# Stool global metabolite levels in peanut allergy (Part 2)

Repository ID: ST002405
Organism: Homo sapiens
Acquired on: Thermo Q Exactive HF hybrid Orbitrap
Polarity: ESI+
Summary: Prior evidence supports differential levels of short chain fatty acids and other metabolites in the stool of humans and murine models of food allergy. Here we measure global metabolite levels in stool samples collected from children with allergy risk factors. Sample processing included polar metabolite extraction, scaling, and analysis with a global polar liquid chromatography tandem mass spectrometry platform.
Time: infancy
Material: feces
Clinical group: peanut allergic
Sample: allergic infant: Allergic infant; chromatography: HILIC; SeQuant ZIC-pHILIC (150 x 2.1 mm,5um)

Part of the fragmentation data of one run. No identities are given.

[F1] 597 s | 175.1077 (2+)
strong (>30%): 70.0659 112.0761
medium (5-30%): 116.0708 129.1024 175.1077

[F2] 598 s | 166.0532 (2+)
strong (>30%): 56.0503 74.0244
medium (5-30%): 75.0270 102.0555 149.0267 166.0533

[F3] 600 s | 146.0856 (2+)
strong (>30%): 60.0816 87.0447

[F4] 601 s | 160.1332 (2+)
strong (>30%): 160.1332
medium (5-30%): 55.0551 60.0816 101.0601
weak (<5%): 59.0500 75.3547 78.6395 78.7302 78.7417 83.0500 86.3683 96.0814 142.0862

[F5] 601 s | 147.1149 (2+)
strong (>30%): 60.0816 61.0849 87.0447 88.0480
medium (5-30%): 61.0787

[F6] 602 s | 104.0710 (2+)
strong (>30%): 58.0660

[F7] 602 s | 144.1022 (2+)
strong (>30%): 58.0660 144.1019
medium (5-30%): 59.0738

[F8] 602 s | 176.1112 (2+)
strong (>30%): 70.0659 71.0692 113.0795 176.1113
medium (5-30%): 112.0760 116.0711 117.0745 130.1061

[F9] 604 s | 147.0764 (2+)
strong (>30%): 60.0816 61.0849 87.0447 88.0480
medium (5-30%): 90.0553

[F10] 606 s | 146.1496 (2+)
strong (>30%): 60.0816 87.0447

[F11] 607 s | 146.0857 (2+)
strong (>30%): 60.0816 87.0447

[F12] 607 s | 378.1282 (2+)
strong (>30%): 378.1273
medium (5-30%): 138.0527 263.0641 281.0744
weak (<5%): 70.0660 231.0750 235.0689 249.0854

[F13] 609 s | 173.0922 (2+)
strong (>30%): 70.0659 116.0709 173.0921
medium (5-30%): 127.0869

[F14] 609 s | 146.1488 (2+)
strong (>30%): 60.0816 87.0447

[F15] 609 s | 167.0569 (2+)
strong (>30%): 56.0504 74.0244 75.0276 167.0566
medium (5-30%): 57.0538 76.0304 84.0450 103.0588 150.0295
weak (<5%): 86.3325 102.0554

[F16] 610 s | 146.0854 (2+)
strong (>30%): 60.0816 87.0447

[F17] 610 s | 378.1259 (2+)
strong (>30%): 378.1270
medium (5-30%): 138.0526 263.0640 281.0743
weak (<5%): 231.0740 235.0686 249.0850 300.3183 360.1145

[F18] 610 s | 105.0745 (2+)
strong (>30%): 58.0660 59.0693
medium (5-30%): 59.0633

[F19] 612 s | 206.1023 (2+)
strong (>30%): 206.1024
medium (5-30%): 60.0452 86.0607 87.0447 98.0606 104.0712 120.0661 128.0710 146.0814 170.0812
weak (<5%): 69.0342 70.0660 75.7974 79.0191 86.3599 86.5310 100.0760 116.0706 140.0704 142.0867 188.0920 219.2313

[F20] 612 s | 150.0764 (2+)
strong (>30%): 72.0452 132.0656 150.0762
medium (5-30%): 56.0505 60.0454 61.0117 86.0608 104.0535 104.0709 114.0551 133.0319

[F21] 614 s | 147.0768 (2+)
strong (>30%): 60.0816 61.0850 87.0447 88.0481
medium (5-30%): 90.0555 101.0172

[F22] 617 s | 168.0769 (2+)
strong (>30%): 95.0610 168.0770
medium (5-30%): 124.0871
weak (<5%): 74.0245

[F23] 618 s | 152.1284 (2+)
strong (>30%): 59.0500
medium (5-30%): 73.0654 117.0913 135.1017

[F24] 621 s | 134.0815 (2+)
strong (>30%): 60.0453 72.0453 90.0556 116.0710 134.0812
medium (5-30%): 67.6793 69.0343 70.4677 73.4358 73.4401 76.5955 76.6576 77.9368 79.9639 83.5537 87.3970 88.0763 91.5054 98.0606 98.0967 99.0448 132.4952

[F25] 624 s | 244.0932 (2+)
strong (>30%): 84.0451 209.0561 227.0664
medium (5-30%): 97.0403 139.0501 167.0457 181.0611 244.0933
weak (<5%): 185.0566

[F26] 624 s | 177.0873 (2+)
strong (>30%): 74.0608 120.0659 159.0765
medium (5-30%): 56.0503 102.0554 130.0501

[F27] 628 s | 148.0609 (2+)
strong (>30%): 56.0504 84.0451 102.0554 102.0918 130.0501
medium (5-30%): 64.4165 70.6987 72.8382 77.9430 79.2813 79.2865 79.3157 79.3288 82.9332 84.0816 85.0653 86.6258 86.6435 86.7058 86.7344 90.7377 148.0607

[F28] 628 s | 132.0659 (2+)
strong (>30%): 86.0607 86.0971 132.0657
medium (5-30%): 58.0660 68.0503 69.0707 72.0453 114.0553

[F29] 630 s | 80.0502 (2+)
strong (>30%): 80.0502
weak (<5%): 53.0394

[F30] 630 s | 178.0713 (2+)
strong (>30%): 132.0657
medium (5-30%): 58.0660 86.0607 88.0401 160.0611 178.0715
weak (<5%): 114.0555

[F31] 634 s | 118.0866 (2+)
strong (>30%): 72.0815
medium (5-30%): 55.0551 70.0660

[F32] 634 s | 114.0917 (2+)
strong (>30%): 114.0917
medium (5-30%): 68.0503 69.0707 79.0549 96.0814
weak (<5%): 72.8996 72.9143 72.9212 76.0567 76.1042 79.3454 79.3741 79.3913 79.3990 79.4289 82.9663 86.0607 86.3599 86.7798 86.8083 90.8620 104.9934

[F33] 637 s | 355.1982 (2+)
strong (>30%): 84.0814 129.1024 240.1342 355.1982
medium (5-30%): 70.0659 84.0451 116.0709 222.1237
weak (<5%): 56.0503

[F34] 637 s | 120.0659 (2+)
strong (>30%): 56.0503 74.0608
medium (5-30%): 102.0555 120.0658

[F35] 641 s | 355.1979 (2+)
strong (>30%): 84.0815 129.1024 240.1343 355.1982
medium (5-30%): 70.0659 84.0451 116.0709 222.1242
weak (<5%): 56.0503

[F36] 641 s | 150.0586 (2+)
strong (>30%): 105.0009 133.0319
medium (5-30%): 72.0452 104.0531 132.0656 150.0567
weak (<5%): 58.9960 61.0116 73.0291 77.0062

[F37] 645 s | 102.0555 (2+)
strong (>30%): 56.0504
medium (5-30%): 84.0451 102.0554

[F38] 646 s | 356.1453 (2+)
strong (>30%): 70.0659 84.0451 116.0709 148.0604 181.0972 209.0921
medium (5-30%): 84.0814 85.0847 102.0554 129.1023 130.0500 130.1061 240.1343 241.1375 338.1342 356.1440
weak (<5%): 56.0504

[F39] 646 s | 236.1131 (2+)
strong (>30%): 218.1023
medium (5-30%): 86.0603 86.0971 87.0444 87.1003 97.0288 98.0608 182.0812 200.0916 236.1128

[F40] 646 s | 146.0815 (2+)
strong (>30%): 60.0816 87.0447 146.0814
medium (5-30%): 81.0342 82.0656 100.0762 111.0443 128.0704 129.0550

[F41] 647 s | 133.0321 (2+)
strong (>30%): 105.0010
medium (5-30%): 58.9959 73.0292 88.0400 98.0242 133.0324
weak (<5%): 87.0269

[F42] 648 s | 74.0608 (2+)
strong (>30%): 56.0504 57.0344 74.0608

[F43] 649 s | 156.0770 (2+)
strong (>30%): 110.0717 156.0769
medium (5-30%): 83.0611 93.0454 95.0610
weak (<5%): 82.0532

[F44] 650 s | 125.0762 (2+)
strong (>30%): 60.0574 78.0679 107.0659
medium (5-30%): 125.0770
weak (<5%): 89.0555

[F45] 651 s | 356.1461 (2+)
strong (>30%): 70.0659 84.0451 84.0815 116.0710 129.1024 148.0605 181.0973 209.0921 241.1375
medium (5-30%): 56.0503 71.0693 85.0847 102.0555 117.0745 130.0500 130.1060 223.1266 240.1340 338.1346 356.1446

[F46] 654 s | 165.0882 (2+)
strong (>30%): 118.0795 165.0881
medium (5-30%): 88.0607 89.0685 100.0561 102.0718

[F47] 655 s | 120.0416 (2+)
strong (>30%): 56.0504 74.0609
medium (5-30%): 102.0555
weak (<5%): 57.0344 84.0451

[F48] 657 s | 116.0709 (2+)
strong (>30%): 70.0659
medium (5-30%): 116.0709

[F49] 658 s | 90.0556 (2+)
strong (>30%): 72.0815 90.0556
medium (5-30%): 55.5227 72.9906 73.0842 76.0568 76.1301 77.9457 79.3739 79.4758 79.5018 79.5328 79.5379 79.5814 83.0581 83.0805 86.3637 86.8594 86.8654 86.8945 100.0678 107.8791

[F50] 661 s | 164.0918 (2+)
strong (>30%): 117.0763 146.0812 164.0907
medium (5-30%): 74.0245 81.0341 82.0143 82.0658 83.0498 88.0653 89.0687 100.0248 100.0760 101.0604 110.0609 111.0443 117.0831 118.0354 118.0795 118.0875 128.0708 129.0547
weak (<5%): 55.0553

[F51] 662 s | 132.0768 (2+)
strong (>30%): 68.0503 86.0607
medium (5-30%): 90.0556 132.0770
weak (<5%): 86.0971

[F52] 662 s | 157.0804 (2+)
strong (>30%): 111.0753 157.0808
medium (5-30%): 70.0658 83.0614 84.0642 94.0486 96.0644 110.0716 116.0709
weak (<5%): 93.0456

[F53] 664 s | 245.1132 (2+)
strong (>30%): 70.0659 84.0451 116.0709 227.1026
medium (5-30%): 56.0504 181.0972 209.0922

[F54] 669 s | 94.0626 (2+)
strong (>30%): 54.1265 57.1606 72.2878 75.3904 77.9432 78.6519 78.7109 78.7345 78.7396 82.2709 82.2759 82.3149 85.9553 85.9910 86.0293 86.0563 86.0618 90.0333 90.0801 94.0623 99.0768 99.1175

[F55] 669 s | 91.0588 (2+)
strong (>30%): 91.0590
medium (5-30%): 64.4235 69.8355 72.7670 72.8163 72.8216 72.8382 72.8439 75.9712 75.9771 77.9401 79.2116 79.2919 79.3103 79.3170 82.8259 82.8753 82.8815 86.6083 86.6573 86.6982 95.1071

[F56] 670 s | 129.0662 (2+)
strong (>30%): 83.0611 129.0660
medium (5-30%): 56.0504

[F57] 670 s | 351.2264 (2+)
strong (>30%): 84.0814 222.1488 351.2275
medium (5-30%): 93.0578 130.0863 204.1389
weak (<5%): 56.0504 67.0551 85.0290 106.0653 120.0812 306.2057

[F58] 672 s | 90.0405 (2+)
strong (>30%): 70.6979 72.3788 72.4002 75.4876 75.4920 75.6019 77.9431 78.7540 78.8050 78.8292 78.8342 82.3466 82.3727 86.0238 86.1259 86.1324 86.1598 86.1656 86.3658 94.5636 98.8606 99.2182

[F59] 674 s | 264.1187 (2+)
strong (>30%): 132.0769 264.1190
medium (5-30%): 90.0556

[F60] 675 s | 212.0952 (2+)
strong (>30%): 212.0951
medium (5-30%): 58.0660
weak (<5%): 59.0500 70.0660 72.0815 88.0763 90.0919 123.0112 168.0687 195.0761

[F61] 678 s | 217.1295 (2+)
strong (>30%): 70.0659 217.1297
medium (5-30%): 71.0500 115.0869 116.0708 157.0972 158.0809 175.1205 200.1030
weak (<5%): 60.0564 72.0815 74.0244 112.0872 113.0713 130.0983 158.0933 199.1200

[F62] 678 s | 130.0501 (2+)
strong (>30%): 84.0451
medium (5-30%): 56.0504 130.0500

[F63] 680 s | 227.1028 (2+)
strong (>30%): 70.0659 84.0450 116.0709 227.1025
medium (5-30%): 56.0503 181.0969 209.0921
